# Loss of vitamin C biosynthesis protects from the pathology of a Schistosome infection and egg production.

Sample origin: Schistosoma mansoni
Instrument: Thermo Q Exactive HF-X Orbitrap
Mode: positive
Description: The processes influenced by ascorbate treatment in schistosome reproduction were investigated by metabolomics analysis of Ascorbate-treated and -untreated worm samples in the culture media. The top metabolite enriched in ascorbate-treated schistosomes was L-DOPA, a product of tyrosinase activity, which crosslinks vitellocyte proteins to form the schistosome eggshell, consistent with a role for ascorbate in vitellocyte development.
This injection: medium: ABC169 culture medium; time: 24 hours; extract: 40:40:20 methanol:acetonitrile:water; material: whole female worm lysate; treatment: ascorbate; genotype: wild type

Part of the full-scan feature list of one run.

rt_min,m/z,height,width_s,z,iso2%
13.48,262.977,3.6e4,20,-,-
13.50,88.076,2.4e6,218,-,-
13.50,164.091,6.0e4,14,-,-
13.50,151.096,5.6e4,8,-,-
13.52,136.075,5.9e4,9,-,-
13.52,698.253,5.8e4,9,-,-
13.52,149.070,5.3e4,15,-,-
13.52,157.097,4.7e4,14,-,-
13.54,391.910,9.1e4,80,-,-
13.54,202.107,6.6e4,34,-,-
13.56,91.054,3.8e5,265,-,-
13.56,212.089,1.1e5,12,-,-
13.56,81.070,7.3e4,12,-,-
13.56,150.112,5.9e4,31,-,-
13.56,376.899,4.6e4,14,-,-
13.56,370.981,4.4e4,24,-,-
13.58,111.044,6.6e4,34,-,-
13.58,100.039,4.9e4,25,-,-
13.60,247.166,1.7e5,43,-,-
13.60,202.180,7.3e4,22,-,-
13.60,121.065,7.2e4,21,-,-
13.60,200.128,6.4e4,31,-,-
13.60,284.221,6.0e4,25,-,-
13.60,156.065,4.4e4,8,-,-
13.60,224.063,3.7e4,12,-,-
13.60,95.043,3.7e4,63,-,-
13.62,147.076,1.5e5,66,-,-
13.62,193.001,8.8e4,12,-,-
13.62,107.060,5.2e4,15,-,-
13.62,236.149,4.5e4,21,-,-
13.62,186.076,3.1e4,8,-,-
13.64,137.065,8.0e4,27,-,-
13.64,344.227,5.5e4,32,-,-
13.64,244.190,5.3e4,16,-,-
13.64,206.077,5.0e4,36,-,-
13.64,175.089,3.4e4,16,-,-
13.66,114.073,7.9e4,29,-,-
13.66,139.050,5.6e4,16,-,-
13.66,199.107,3.8e4,13,-,-
13.68,83.060,2.3e6,19,-,-
13.68,74.096,1.8e6,45,-,-
13.68,124.087,2.3e5,20,-,-
13.68,156.072,7.6e4,10,-,-
13.68,122.056,6.2e4,75,-,-
13.68,199.000,5.0e4,12,-,-
13.72,164.091,5.5e4,17,-,-
13.74,339.969,9.1e4,14,-,-
13.74,465.143,7.2e4,41,-,-
13.74,214.099,5.2e4,31,-,-
13.74,204.086,4.8e4,12,-,-
13.74,118.095,4.1e4,8,-,-
13.76,137.070,4.8e4,20,-,-
13.76,150.026,4.4e4,16,-,-
13.76,418.891,4.2e4,8,-,-
13.76,376.899,4.2e4,17,-,-
13.76,242.174,3.4e4,14,-,-
13.76,356.069,3.1e4,8,-,-
13.77,403.178,8.7e4,49,-,-
13.77,454.814,5.7e4,67,-,-
13.77,228.063,5.5e4,21,-,-
13.77,211.107,4.9e4,38,-,-
13.77,584.354,4.2e4,19,-,-
13.77,213.094,4.1e4,52,-,-
13.77,400.243,3.5e4,10,-,-
13.77,120.081,3.3e4,5,-,-
13.79,225.413,7.7e4,41,-,-
13.79,118.091,5.8e4,27,-,-
13.79,148.039,5.2e4,30,-,-
13.81,257.932,3.4e5,13,-,-
13.81,212.103,7.5e4,12,-,-
13.81,262.887,6.1e4,10,-,-
13.81,103.086,4.0e4,17,-,-
13.81,115.050,3.3e4,13,-,-
13.83,221.084,1.7e5,17,-,-
13.83,295.102,1.4e5,53,-,-
13.83,428.035,6.4e4,27,-,-
13.83,421.171,6.4e4,7,-,-
13.83,126.066,4.8e4,14,-,-
13.83,572.826,4.7e4,12,-,-
13.85,447.115,2.6e5,97,-,-
13.85,257.967,9.3e4,43,-,-
13.85,136.075,6.4e4,38,-,-
13.85,391.283,5.8e4,49,-,-
13.85,420.317,4.6e4,17,-,-
13.85,175.089,4.4e4,12,-,-
13.85,185.987,2.8e4,7,-,-
13.87,429.087,4.9e5,160,-,-
13.87,313.175,9.3e4,30,-,-
13.87,207.017,7.7e4,97,-,-
13.87,145.133,7.5e4,29,-,-
13.87,156.080,7.0e4,12,-,-
13.87,182.081,6.2e4,83,-,-
13.87,236.149,6.2e4,23,-,-
13.87,94.065,5.0e4,19,-,-
13.87,148.116,3.9e4,5,-,-
13.89,144.927,2.8e5,58,-,-
13.89,187.037,2.1e5,102,-,-
13.89,124.087,1.9e5,17,-,-
13.89,198.123,7.5e4,39,-,-
13.89,297.082,6.4e4,38,-,-
